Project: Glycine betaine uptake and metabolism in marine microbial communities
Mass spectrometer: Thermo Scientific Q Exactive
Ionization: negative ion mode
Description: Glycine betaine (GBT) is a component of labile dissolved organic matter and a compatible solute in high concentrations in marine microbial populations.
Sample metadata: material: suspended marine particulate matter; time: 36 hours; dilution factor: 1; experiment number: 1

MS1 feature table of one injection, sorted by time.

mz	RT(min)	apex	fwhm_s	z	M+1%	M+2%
378.1080	10.56	4.7e5	9	-	-	-
316.0891	10.56	2.0e5	9	-	-	-
195.0507	10.57	2.2e5	14	-	-	-
128.0342	10.57	1.5e5	17	-	-	-
244.0673	10.57	1.2e5	10	-	-	-
271.0045	10.59	3.4e5	11	-	-	-
289.0699	10.59	3.0e5	14	-	-	-
227.9975	10.59	2.2e5	85	-	-	-
163.9992	10.60	1.5e5	7	-	-	-
283.6373	10.60	9.1e4	10	-	-	-
348.8702	10.62	1.1e5	11	-	-	-
193.0136	10.62	9.5e4	7	-	-	-
273.1210	10.63	3.0e5	13	-	-	-
61.9990	10.63	2.0e5	7	-	-	-
75.9935	10.65	1.3e5	4	-	-	-
103.9978	10.66	1.6e5	38	-	-	-
68.0130	10.68	4.4e5	10	-	-	-
175.0611	10.68	3.7e5	13	-	-	-
122.0348	10.68	3.4e5	7	-	-	-
237.1244	10.68	2.1e5	53	-	-	-
174.0766	10.69	7.3e5	9	-	-	-
61.0043	10.69	2.5e5	14	-	-	-
228.0013	10.69	2.1e5	17	-	-	-
116.9334	10.69	1.3e5	7	-	-	-
234.1348	10.71	2.2e5	8	-	-	-
95.9790	10.72	3.2e5	28	-	-	-
165.0398	10.72	2.3e5	20	-	-	-
78.9176	10.72	1.3e5	7	-	-	-
74.0235	10.74	1.9e5	13	-	-	-
85.0284	10.74	1.4e5	23	-	-	-
117.0183	10.74	1.4e5	21	-	-	-
121.0509	10.75	6.6e5	5	-	-	-
105.0447	10.75	6.5e5	5	-	-	-
157.0512	10.75	6.4e5	4	-	-	-
130.0402	10.75	6.3e5	5	-	-	-
120.0557	10.75	6.0e5	5	-	-	-
171.0669	10.75	5.8e5	4	-	-	-
118.0401	10.75	5.7e5	5	-	-	-
186.0780	10.75	4.8e5	7	-	-	-
136.0507	10.75	4.8e5	5	-	-	-
134.0351	10.75	4.5e5	14	-	-	-
159.0662	10.75	4.1e5	19	-	-	-
133.0510	10.75	4.1e5	13	-	-	-
154.9466	10.75	3.6e5	14	-	-	-
177.0775	10.75	3.2e5	8	-	-	-
147.0668	10.75	3.0e5	18	-	-	-
172.0623	10.75	3.0e5	8	-	-	-
162.0666	10.75	3.0e5	5	-	-	-
189.0767	10.75	2.9e5	10	-	-	-
146.0715	10.75	2.8e5	10	-	-	-
198.0781	10.75	2.6e5	11	-	-	-
99.0189	10.75	2.3e5	12	-	-	-
187.0615	10.75	2.3e5	20	-	-	-
202.0732	10.75	2.3e5	5	-	-	-
138.0663	10.75	2.0e5	12	-	-	-
149.0460	10.75	1.9e5	10	-	-	-
215.0324	10.75	1.8e5	20	-	-	-
121.0397	10.75	1.8e5	11	-	-	-
173.0826	10.75	1.8e5	6	-	-	-
137.0348	10.75	1.8e5	13	-	-	-
76.9688	10.77	6.0e5	20	-	-	-
194.9054	10.77	2.6e5	33	-	-	-
96.9763	10.77	2.5e5	27	-	-	-
293.1763	10.77	1.2e5	11	-	-	-
117.9277	10.77	1.0e5	8	-	-	-
88.0028	10.78	1.4e5	11	-	-	-
72.0079	10.80	1.5e5	5	-	-	-
100.0393	10.80	1.1e5	41	-	-	-
132.9834	10.82	1.9e5	53	-	-	-
113.0234	10.82	1.2e5	11	-	-	-
156.9424	10.83	2.1e5	46	-	-	-
345.1307	10.85	4.1e5	11	-	-	-
80.9156	10.85	1.7e5	5	-	-	-
61.0168	10.86	6.8e5	8	-	-	-
65.0134	10.86	5.5e5	3	-	-	-
124.0507	10.86	2.8e5	6	-	-	-
97.0396	10.86	1.6e5	8	-	-	-
61.0019	10.88	4.4e5	12	-	-	-
210.0592	10.88	1.4e5	15	-	-	-
199.1699	10.89	1.4e5	20	-	-	-
162.9593	10.91	1.5e5	30	-	-	-
71.0127	10.93	2.2e5	32	-	-	-
138.0188	10.93	1.8e5	33	-	-	-
102.0549	10.93	1.8e5	19	-	-	-
246.9300	10.93	1.7e5	25	-	-	-
75.9934	10.94	1.7e5	20	-	-	-
80.0106	10.94	1.7e5	67	-	-	-
404.5591	10.94	1.5e5	17	-	-	-
135.9442	10.94	1.4e5	24	-	-	-
129.0912	10.94	1.1e5	34	-	-	-
136.0507	10.96	3.9e5	6	-	-	-
143.1068	10.96	2.8e5	39	-	-	-
80.9156	10.96	1.2e5	7	-	-	-
116.9334	10.96	1.2e5	7	-	-	-
128.0343	10.96	1.1e5	8	-	-	-
61.0174	10.97	3.6e5	7	-	-	-
87.0188	10.97	1.7e5	53	-	-	-
113.0234	10.97	1.4e5	9	-	-	-
111.0553	10.99	2.8e5	27	-	-	-
122.0349	10.99	2.6e5	20	-	-	-
